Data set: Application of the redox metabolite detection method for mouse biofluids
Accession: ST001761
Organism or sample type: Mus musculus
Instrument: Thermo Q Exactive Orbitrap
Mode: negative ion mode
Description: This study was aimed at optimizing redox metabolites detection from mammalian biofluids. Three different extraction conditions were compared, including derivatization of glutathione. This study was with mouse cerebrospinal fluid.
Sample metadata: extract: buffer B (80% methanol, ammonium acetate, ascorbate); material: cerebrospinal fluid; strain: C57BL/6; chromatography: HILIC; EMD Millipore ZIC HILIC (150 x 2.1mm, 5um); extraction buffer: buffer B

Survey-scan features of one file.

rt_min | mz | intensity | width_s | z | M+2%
9.83 | 147.031 | 3.7e5 | 14 | - | -
9.85 | 137.041 | 5.1e5 | 15 | - | -
9.92 | 304.068 | 2.6e5 | 14 | 1 | -
9.93 | 94.981 | 2.5e6 | 6 | - | -
9.93 | 135.972 | 8.9e5 | 14 | - | -
9.93 | 191.020 | 4.2e5 | 37 | - | -
9.93 | 129.020 | 2.9e5 | 8 | - | -
9.95 | 147.030 | 7.5e5 | 23 | - | -
10.00 | 91.022 | 8.9e5 | 12 | - | -
10.00 | 89.025 | 5.1e5 | 12 | - | -
10.00 | 117.020 | 2.1e5 | 26 | - | -
10.00 | 100.986 | 2.1e5 | 18 | - | -
10.04 | 239.116 | 2.1e5 | 17 | 1 | -
10.07 | 164.057 | 1.8e6 | 20 | 1 | 1
10.07 | 129.020 | 3.2e5 | 22 | - | -
10.07 | 115.077 | 3.2e5 | 33 | - | -
10.11 | 94.981 | 2.7e6 | 13 | - | -
10.11 | 117.020 | 2.2e5 | 44 | - | -
10.15 | 135.971 | 9.2e5 | 53 | - | -
10.18 | 231.051 | 2.0e5 | 12 | 1 | -
10.22 | 76.970 | 2.6e5 | 102 | - | -
10.29 | 172.959 | 8.5e5 | 66 | - | -
10.29 | 100.986 | 2.0e5 | 53 | - | -
10.33 | 89.025 | 3.8e5 | 9 | - | -
10.33 | 154.948 | 2.6e5 | 52 | - | -
10.33 | 90.972 | 2.3e5 | 80 | - | -
10.48 | 103.004 | 4.7e5 | 9 | 1 | -
10.51 | 94.981 | 2.4e6 | 9 | - | -
10.51 | 198.987 | 3.0e5 | 26 | 1 | -
10.51 | 279.054 | 1.9e5 | 4 | - | -
10.55 | 105.019 | 2.2e6 | 13 | 1 | 1
10.62 | 94.981 | 2.4e6 | 15 | - | -
10.62 | 105.020 | 1.9e6 | 15 | - | -
10.66 | 75.009 | 4.5e5 | 9 | - | -
10.66 | 165.020 | 2.2e5 | 506 | - | -
10.69 | 133.015 | 1.0e6 | 13 | 1 | -
10.73 | 217.036 | 2.2e5 | 20 | 1 | -
10.77 | 177.005 | 2.2e5 | 26 | - | -
10.77 | 96.970 | 2.2e5 | 22 | - | -
10.80 | 393.013 | 6.7e5 | 13 | 1 | -
10.80 | 143.108 | 6.1e5 | 33 | - | -
10.80 | 89.025 | 4.4e5 | 11 | 1 | -
10.84 | 179.057 | 6.9e5 | 22 | 1 | -
10.84 | 228.997 | 5.6e5 | 29 | - | -
10.84 | 115.077 | 3.3e5 | 22 | - | -
10.84 | 121.030 | 3.0e5 | 67 | - | -
10.84 | 135.026 | 2.0e5 | 9 | - | -
10.88 | 135.030 | 2.1e7 | 15 | 1 | 1
10.88 | 207.015 | 4.4e6 | 18 | 1 | 2
10.88 | 91.022 | 8.4e5 | 9 | - | -
10.88 | 157.124 | 6.0e5 | 80 | - | -
10.88 | 351.039 | 5.2e5 | 10 | 1 | -
10.88 | 437.020 | 4.2e5 | 13 | 1 | 4
10.88 | 89.025 | 4.1e5 | 7 | - | -
10.88 | 157.012 | 3.0e5 | 18 | 1 | -
10.88 | 104.036 | 3.0e5 | 7 | - | -
10.88 | 171.140 | 2.6e5 | 633 | - | -
10.88 | 117.020 | 2.2e5 | 9 | - | -
10.90 | 423.024 | 4.1e6 | 12 | 1 | 4
10.90 | 422.028 | 1.1e6 | 11 | - | -
10.90 | 459.003 | 2.7e5 | 16 | - | -
10.91 | 176.021 | 6.0e5 | 9 | - | -
10.91 | 175.025 | 2.8e5 | 9 | - | -
10.95 | 104.036 | 5.6e5 | 13 | - | -
10.95 | 135.026 | 4.4e5 | 11 | - | -
10.95 | 135.036 | 2.1e5 | 18 | - | -
10.99 | 105.020 | 1.1e6 | 7 | - | -
10.99 | 104.036 | 6.7e5 | 9 | - | -
10.99 | 115.077 | 3.0e5 | 11 | - | -
10.99 | 165.041 | 2.7e5 | 139 | - | -
11.06 | 394.968 | 3.8e5 | 7 | 1 | 11
11.28 | 118.999 | 5.2e5 | 11 | 1 | -
11.28 | 90.972 | 1.9e5 | 11 | - | -
11.32 | 135.971 | 7.7e5 | 13 | 1 | -
11.35 | 172.958 | 8.0e5 | 39 | - | -
11.42 | 94.981 | 2.4e6 | 13 | - | -
11.42 | 91.022 | 8.7e5 | 11 | - | -
11.42 | 89.025 | 4.5e5 | 13 | - | -
11.42 | 154.948 | 2.7e5 | 57 | - | -
11.46 | 135.971 | 7.9e5 | 11 | - | -
11.57 | 121.030 | 3.1e5 | 44 | - | -
11.57 | 394.966 | 3.1e5 | 4 | 1 | -
11.64 | 88.988 | 1.3e6 | 11 | 1 | -
11.64 | 287.954 | 3.3e5 | 14 | - | -
11.64 | 115.077 | 3.1e5 | 37 | - | -
11.68 | 210.973 | 7.4e5 | 15 | - | -
11.68 | 135.030 | 6.9e5 | 9 | - | -
11.68 | 209.976 | 1.9e5 | 15 | - | -
11.70 | 288.950 | 1.3e6 | 13 | - | -
11.70 | 270.939 | 2.6e5 | 14 | - | -
11.72 | 94.981 | 2.3e6 | 28 | - | -
11.72 | 366.928 | 2.1e5 | 13 | - | -
11.75 | 143.108 | 5.5e5 | 37 | - | -
11.79 | 138.971 | 4.5e5 | 13 | - | -
11.79 | 118.942 | 2.7e5 | 11 | - | -
11.79 | 617.156 | 2.0e5 | 15 | - | -
11.86 | 96.960 | 7.1e5 | 13 | - | -
11.90 | 121.030 | 2.9e5 | 9 | - | -
11.90 | 129.020 | 2.5e5 | 15 | 1 | -
11.94 | 173.009 | 3.1e5 | 15 | 1 | -
12.05 | 94.981 | 2.2e6 | 13 | - | -
12.05 | 135.971 | 7.9e5 | 9 | - | -
12.05 | 191.020 | 3.1e5 | 37 | - | -
12.08 | 89.025 | 3.3e5 | 15 | - | -
12.08 | 115.077 | 3.3e5 | 48 | - | -
12.08 | 100.986 | 2.2e5 | 66 | - | -
12.19 | 76.970 | 2.1e5 | 123 | - | -
12.23 | 91.022 | 8.1e5 | 33 | - | -
12.23 | 121.030 | 2.9e5 | 77 | - | -
12.26 | 135.971 | 8.8e5 | 9 | - | -
12.26 | 279.053 | 4.6e5 | 7 | - | -
12.34 | 91.022 | 7.7e5 | 13 | - | -
12.37 | 135.030 | 1.7e6 | 15 | - | -
12.41 | 175.025 | 6.8e5 | 9 | 1 | -
12.41 | 90.971 | 2.3e5 | 44 | - | -
12.48 | 143.108 | 5.4e5 | 44 | - | -
12.52 | 94.981 | 2.2e6 | 33 | - | -
12.67 | 135.971 | 8.2e5 | 11 | 1 | -
12.70 | 91.022 | 8.6e5 | 33 | - | -
12.70 | 89.024 | 3.5e5 | 18 | 1 | -
12.72 | 394.966 | 3.7e5 | 5 | 1 | 8
12.74 | 135.030 | 2.1e6 | 18 | 1 | -
12.74 | 279.053 | 1.9e5 | 7 | - | -
12.81 | 156.943 | 2.1e5 | 160 | - | -
12.85 | 115.077 | 2.8e5 | 9 | - | -
12.99 | 135.971 | 1.3e6 | 33 | 1 | -
12.99 | 394.966 | 4.8e5 | 4 | 1 | 8
12.99 | 279.053 | 2.1e5 | 4 | - | -
12.99 | 185.009 | 2.0e5 | 9 | - | -
13.18 | 135.030 | 6.3e6 | 9 | 1 | -
13.18 | 279.053 | 1.9e6 | 4 | - | -
13.18 | 185.009 | 3.9e5 | 9 | - | -
13.18 | 187.025 | 3.4e5 | 9 | - | -
13.18 | 394.966 | 2.9e5 | 4 | 1 | 9
13.21 | 89.024 | 3.2e5 | 26 | - | -
13.32 | 90.971 | 2.1e5 | 31 | - | -
13.40 | 135.030 | 4.1e6 | 9 | 1 | -
13.40 | 135.971 | 1.1e6 | 13 | - | -
13.40 | 279.053 | 4.6e5 | 4 | - | -
13.40 | 394.966 | 2.2e5 | 4 | - | -
13.40 | 185.009 | 2.2e5 | 9 | - | -
13.65 | 89.024 | 3.2e5 | 11 | - | -
13.72 | 135.971 | 8.0e5 | 24 | - | -
13.80 | 91.022 | 7.7e5 | 13 | - | -
13.83 | 154.948 | 2.7e5 | 130 | - | -
13.94 | 175.025 | 9.2e5 | 9 | 1 | -
14.02 | 143.108 | 5.1e5 | 22 | - | -
14.02 | 115.076 | 3.3e5 | 54 | - | -
14.04 | 94.981 | 2.1e6 | 29 | - | -
14.04 | 90.971 | 2.3e5 | 32 | - | -
14.07 | 135.030 | 1.7e6 | 6 | 1 | -
14.17 | 145.098 | 4.1e5 | 22 | - | -
14.17 | 165.041 | 2.6e5 | 465 | - | -
14.22 | 89.024 | 3.1e5 | 8 | - | -
14.24 | 143.108 | 5.0e5 | 14 | - | -
14.24 | 121.030 | 2.8e5 | 67 | - | -
14.27 | 100.986 | 2.0e5 | 143 | - | -
14.34 | 90.971 | 2.3e5 | 17 | - | -
14.39 | 135.030 | 5.9e5 | 5 | - | -
14.42 | 121.030 | 2.5e5 | 6 | - | -
14.44 | 90.971 | 2.1e5 | 9 | - | -
14.44 | 156.943 | 2.1e5 | 54 | - | -
14.47 | 91.022 | 7.3e5 | 9 | - | -
14.49 | 143.108 | 5.2e5 | 27 | - | -
14.49 | 135.030 | 4.2e5 | 8 | - | -
14.49 | 89.025 | 2.8e5 | 12 | 1 | -
14.57 | 91.022 | 7.5e5 | 5 | - | -
14.57 | 121.030 | 2.8e5 | 23 | - | -
14.59 | 115.077 | 3.1e5 | 27 | - | -
14.72 | 91.022 | 6.9e5 | 8 | - | -
14.72 | 154.948 | 2.3e5 | 154 | - | -
14.75 | 173.104 | 2.9e5 | 23 | 1 | -
14.77 | 183.113 | 3.6e5 | 24 | - | -
14.90 | 172.958 | 7.1e5 | 38 | - | -
15.00 | 135.971 | 5.8e5 | 12 | - | -
15.05 | 89.024 | 3.0e5 | 17 | 1 | -
15.17 | 143.108 | 5.0e5 | 23 | - | -
15.27 | 91.022 | 7.8e5 | 12 | - | -
15.27 | 89.025 | 2.9e5 | 11 | - | -
15.35 | 172.958 | 6.2e5 | 161 | - | -
15.37 | 115.077 | 3.0e5 | 23 | - | -
15.40 | 94.981 | 1.8e6 | 11 | - | -
15.40 | 90.972 | 2.2e5 | 29 | - | -
15.42 | 156.943 | 1.9e5 | 41 | - | -
15.47 | 135.971 | 5.8e5 | 9 | - | -
15.47 | 394.966 | 3.9e5 | 3 | 1 | 7
15.53 | 91.022 | 7.4e5 | 8 | - | -
15.53 | 89.025 | 3.0e5 | 14 | - | -
15.63 | 143.108 | 5.1e5 | 81 | - | -
15.63 | 89.025 | 2.8e5 | 9 | - | -
15.68 | 91.022 | 7.5e5 | 6 | - | -
15.70 | 90.971 | 2.2e5 | 6 | - | -
15.90 | 135.030 | 3.6e5 | 17 | - | -
15.90 | 89.025 | 3.1e5 | 30 | - | -
15.95 | 115.077 | 3.2e5 | 27 | - | -
15.98 | 91.022 | 8.0e5 | 23 | - | -
16.00 | 94.993 | 2.1e5 | 35 | - | -
16.03 | 94.981 | 1.7e6 | 23 | - | -
16.03 | 135.971 | 5.4e5 | 53 | - | -
16.08 | 135.030 | 3.3e5 | 14 | 1 | -
16.10 | 157.124 | 5.1e5 | 172 | - | -
16.13 | 115.077 | 3.0e5 | 12 | - | -
16.20 | 100.986 | 1.9e5 | 54 | - | -
16.23 | 121.030 | 2.4e5 | 8 | - | -
16.25 | 90.971 | 2.1e5 | 29 | - | -
16.30 | 94.981 | 1.7e6 | 11 | - | -
16.33 | 115.077 | 3.0e5 | 12 | - | -
16.41 | 89.024 | 2.7e5 | 6 | - | -
16.43 | 156.943 | 1.9e5 | 195 | - | -
16.46 | 91.022 | 7.2e5 | 6 | - | -
16.53 | 135.971 | 4.5e5 | 12 | - | -
16.53 | 94.983 | 2.2e5 | 6 | - | -
16.56 | 89.024 | 2.7e5 | 11 | - | -
16.58 | 121.030 | 2.7e5 | 36 | - | -
16.61 | 94.993 | 2.2e5 | 6 | - | -
16.63 | 394.966 | 3.7e5 | 3 | 1 | -
16.66 | 135.030 | 3.1e5 | 27 | - | -
16.71 | 89.025 | 2.6e5 | 8 | - | -
16.71 | 90.972 | 2.2e5 | 18 | - | -
16.76 | 94.981 | 1.6e6 | 8 | - | -
16.78 | 394.966 | 2.1e5 | 5 | 1 | 14
16.81 | 91.022 | 8.0e5 | 14 | - | -
16.81 | 94.993 | 2.7e5 | 17 | - | -
16.83 | 115.077 | 2.9e5 | 27 | - | -
16.83 | 89.025 | 2.8e5 | 9 | 1 | -
17.01 | 115.077 | 2.9e5 | 12 | - | -
17.03 | 135.030 | 2.9e5 | 8 | - | -
17.06 | 135.971 | 4.0e5 | 32 | - | -
17.11 | 89.025 | 2.6e5 | 8 | - | -
17.13 | 135.030 | 2.9e5 | 6 | - | -
17.13 | 121.030 | 2.4e5 | 6 | - | -
17.16 | 90.971 | 2.1e5 | 20 | - | -
17.18 | 94.993 | 2.9e5 | 18 | - | -
17.21 | 89.024 | 2.8e5 | 6 | 1 | -
17.26 | 94.993 | 2.7e5 | 5 | - | -
17.31 | 143.108 | 5.0e5 | 38 | - | -
17.31 | 135.030 | 3.1e5 | 6 | - | -
17.31 | 121.030 | 2.5e5 | 41 | - | -
17.44 | 91.022 | 7.4e5 | 6 | - | -
17.44 | 135.030 | 2.9e5 | 8 | - | -
17.46 | 89.024 | 2.8e5 | 17 | 1 | -
17.49 | 135.971 | 4.1e5 | 42 | - | -
17.56 | 91.022 | 7.4e5 | 23 | - | -
17.64 | 94.981 | 1.6e6 | 17 | - | -
17.69 | 94.993 | 3.1e5 | 26 | - | -
17.71 | 175.025 | 1.1e6 | 6 | 1 | -
17.71 | 115.077 | 2.7e5 | 33 | - | -
17.74 | 394.966 | 5.5e5 | 4 | 1 | 8
17.79 | 94.993 | 2.9e5 | 6 | - | -
17.79 | 135.030 | 2.9e5 | 6 | 1 | -
17.81 | 143.108 | 4.6e5 | 23 | - | -
17.94 | 91.022 | 7.2e5 | 9 | - | -
18.04 | 135.030 | 2.8e5 | 14 | - | -
18.06 | 121.030 | 2.4e5 | 20 | - | -
18.12 | 175.026 | 1.2e6 | 6 | 1 | -
18.12 | 135.030 | 3.5e5 | 8 | - | -
18.12 | 394.967 | 2.6e5 | 5 | 1 | -
18.22 | 135.971 | 3.3e5 | 12 | - | -
18.22 | 89.025 | 2.6e5 | 8 | - | -
18.22 | 121.030 | 2.4e5 | 9 | - | -
18.22 | 90.971 | 1.9e5 | 12 | - | -
18.24 | 94.981 | 1.6e6 | 17 | - | -
18.27 | 91.022 | 7.3e5 | 17 | - | -
18.27 | 94.993 | 3.4e5 | 17 | - | -
18.27 | 115.077 | 2.7e5 | 11 | - | -
18.31 | 394.966 | 5.1e5 | 3 | 1 | -
18.34 | 89.025 | 2.5e5 | 12 | - | -
18.37 | 91.022 | 7.5e5 | 14 | - | -
18.37 | 143.108 | 4.8e5 | 29 | - | -
18.47 | 94.981 | 1.4e6 | 9 | - | -
18.47 | 94.993 | 3.6e5 | 15 | - | -
18.47 | 100.986 | 2.1e5 | 30 | - | -
18.49 | 121.030 | 2.5e5 | 12 | - | -
18.57 | 157.124 | 5.0e5 | 169 | - | -
18.57 | 115.077 | 2.9e5 | 17 | - | -
18.59 | 94.981 | 1.5e6 | 6 | - | -
18.64 | 91.022 | 7.7e5 | 11 | - | -
18.64 | 89.025 | 2.8e5 | 8 | - | -
18.67 | 143.108 | 4.4e5 | 12 | - | -
18.69 | 135.971 | 3.1e5 | 9 | - | -
18.72 | 115.077 | 2.5e5 | 5 | - | -
18.74 | 94.981 | 1.5e6 | 8 | - | -
18.74 | 89.025 | 2.4e5 | 6 | - | -
18.77 | 121.030 | 2.3e5 | 15 | - | -
18.82 | 135.972 | 3.1e5 | 12 | - | -
18.89 | 94.981 | 1.4e6 | 8 | - | -
18.89 | 143.109 | 4.8e5 | 8 | - | -
18.89 | 115.077 | 2.9e5 | 11 | - | -
18.89 | 135.031 | 2.8e5 | 17 | - | -
18.92 | 91.023 | 7.7e5 | 11 | - | -
18.92 | 89.025 | 2.5e5 | 6 | - | -
18.92 | 100.986 | 2.3e5 | 21 | - | -
19.00 | 143.109 | 4.6e5 | 14 | - | -
19.00 | 89.025 | 2.7e5 | 6 | - | -
19.00 | 115.077 | 2.6e5 | 6 | - | -
19.00 | 121.031 | 2.5e5 | 6 | - | -
19.02 | 100.986 | 3.2e5 | 6 | - | -
19.05 | 94.981 | 1.3e6 | 5 | - | -
19.05 | 135.972 | 2.8e5 | 24 | - | -
19.07 | 94.994 | 3.3e5 | 6 | - | -
19.10 | 162.962 | 3.3e5 | 18 | - | -
19.10 | 135.031 | 2.9e5 | 45 | - | -
19.15 | 94.982 | 1.4e6 | 9 | - | -
19.17 | 100.987 | 8.3e5 | 9 | - | -
19.17 | 91.023 | 6.7e5 | 9 | - | -
19.17 | 89.025 | 2.6e5 | 9 | - | -
19.20 | 121.031 | 2.1e5 | 11 | - | -
19.27 | 94.982 | 1.4e6 | 8 | - | -
19.27 | 121.031 | 2.7e5 | 5 | - | -
19.27 | 89.025 | 2.7e5 | 8 | - | -
19.35 | 91.023 | 7.6e5 | 11 | - | -
19.42 | 144.977 | 3.0e5 | 12 | - | -
19.52 | 100.987 | 4.6e6 | 20 | - | -
19.52 | 94.982 | 1.4e6 | 17 | - | -
19.52 | 91.023 | 7.2e5 | 11 | 1 | 4
19.55 | 824.737 | 6.6e5 | 44 | - | -
19.57 | 738.767 | 2.7e5 | 39 | - | -
19.65 | 94.981 | 1.4e6 | 8 | - | -
19.65 | 91.023 | 8.6e5 | 6 | - | -
19.65 | 143.109 | 5.0e5 | 47 | - | -
19.65 | 115.078 | 3.4e5 | 62 | - | -
19.65 | 89.025 | 3.0e5 | 45 | - | -
19.67 | 121.031 | 2.5e5 | 45 | - | -
19.67 | 877.721 | 2.0e5 | 41 | - | -
19.69 | 685.785 | 2.9e5 | 44 | - | -
19.70 | 228.934 | 5.1e6 | 33 | 1 | -
19.70 | 188.941 | 3.9e6 | 33 | 1 | -
19.70 | 122.969 | 3.8e6 | 36 | - | -
19.70 | 400.872 | 2.6e6 | 41 | 1 | 2
19.70 | 334.899 | 2.3e6 | 35 | - | -
19.70 | 294.906 | 1.8e6 | 33 | - | -
19.70 | 184.970 | 1.3e6 | 36 | - | -
19.70 | 440.865 | 9.3e5 | 45 | - | -
19.70 | 312.917 | 8.9e5 | 32 | 1 | -
19.70 | 347.889 | 8.9e5 | 47 | - | -
19.70 | 612.805 | 8.1e5 | 47 | - | -
19.70 | 268.927 | 6.5e5 | 29 | - | -
19.70 | 546.830 | 4.4e5 | 46 | 1 | -
19.70 | 144.977 | 3.9e5 | 35 | - | -
19.70 | 844.735 | 2.2e5 | 38 | - | -
19.72 | 140.980 | 3.2e6 | 38 | - | -
19.72 | 206.952 | 2.3e6 | 35 | 1 | 2
19.72 | 166.959 | 6.0e5 | 38 | - | -
19.75 | 162.962 | 4.2e6 | 26 | - | -
19.75 | 632.801 | 3.0e5 | 42 | - | -
19.75 | 791.751 | 2.7e5 | 42 | - | -
19.75 | 165.042 | 2.3e5 | 23 | - | -
19.77 | 367.886 | 8.2e5 | 46 | 1 | -
19.77 | 506.837 | 5.5e5 | 48 | - | -
19.77 | 665.787 | 3.3e5 | 43 | 1 | -
19.77 | 771.755 | 2.9e5 | 38 | - | -
19.77 | 559.821 | 2.7e5 | 41 | 1 | -
19.77 | 96.989 | 2.6e5 | 36 | - | -
19.80 | 718.771 | 5.1e5 | 45 | 1 | -
19.80 | 930.702 | 4.5e5 | 41 | - | -
19.93 | 94.982 | 1.4e6 | 14 | - | -
19.93 | 135.031 | 2.3e5 | 17 | - | -
19.98 | 100.987 | 3.0e6 | 6 | - | -
19.98 | 94.994 | 3.0e5 | 42 | - | -
20.05 | 143.109 | 4.3e5 | 9 | - | -
20.18 | 89.025 | 2.6e5 | 6 | - | -
20.18 | 416.847 | 2.6e5 | 12 | 1 | 5
20.18 | 350.874 | 2.4e5 | 15 | - | -
20.20 | 394.970 | 2.6e5 | 3 | 1 | -
20.20 | 310.881 | 2.4e5 | 15 | - | -
20.23 | 94.982 | 1.3e6 | 14 | - | -
20.23 | 100.987 | 1.0e6 | 17 | - | -
20.23 | 91.023 | 6.8e5 | 11 | 1 | -
20.23 | 244.908 | 3.6e5 | 17 | 1 | 9
20.23 | 94.994 | 3.2e5 | 5 | - | -
20.23 | 121.031 | 2.2e5 | 5 | - | -
20.25 | 162.962 | 2.4e5 | 8 | - | -
20.30 | 143.109 | 4.1e5 | 14 | - | -
20.33 | 115.077 | 2.5e5 | 8 | - | -
20.35 | 135.031 | 2.5e5 | 14 | - | -
20.35 | 135.972 | 2.3e5 | 14 | - | -
20.38 | 72.970 | 2.6e5 | 12 | - | -
20.40 | 220.889 | 4.0e5 | 11 | - | -
20.40 | 260.883 | 2.3e5 | 44 | - | -
20.48 | 220.891 | 4.6e5 | 26 | - | -
20.48 | 94.995 | 3.3e5 | 8 | - | -
20.50 | 94.982 | 1.4e6 | 8 | - | -
20.50 | 116.962 | 1.1e6 | 11 | - | -
20.50 | 91.024 | 6.6e5 | 11 | - | -
20.50 | 72.971 | 3.2e5 | 11 | - | -
20.50 | 135.032 | 2.5e5 | 12 | - | -
20.50 | 115.079 | 2.4e5 | 8 | - | -
20.50 | 135.973 | 2.2e5 | 11 | - | -
20.50 | 89.026 | 2.2e5 | 11 | - | -
20.50 | 121.032 | 2.2e5 | 11 | - | -
20.58 | 160.952 | 3.0e5 | 33 | - | -
20.60 | 157.125 | 4.6e5 | 27 | - | -
20.60 | 236.865 | 2.2e5 | 21 | - | -
20.63 | 143.110 | 4.0e5 | 18 | - | -
20.63 | 94.994 | 3.3e5 | 8 | - | -
20.65 | 91.023 | 6.6e5 | 6 | 1 | 4
20.73 | 89.026 | 2.4e5 | 11 | - | -
20.76 | 91.024 | 6.8e5 | 8 | - | -
20.78 | 94.982 | 1.4e6 | 8 | - | -
20.78 | 94.995 | 3.4e5 | 9 | - | -
20.78 | 115.079 | 2.5e5 | 6 | - | -
20.78 | 171.142 | 2.0e5 | 18 | - | -
20.86 | 100.988 | 2.4e5 | 8 | - | -
20.86 | 135.974 | 2.1e5 | 8 | - | -
20.88 | 91.024 | 6.5e5 | 8 | - | -
20.88 | 94.995 | 3.5e5 | 6 | - | -
20.88 | 89.026 | 2.4e5 | 9 | - | -
20.91 | 94.983 | 1.3e6 | 9 | - | -
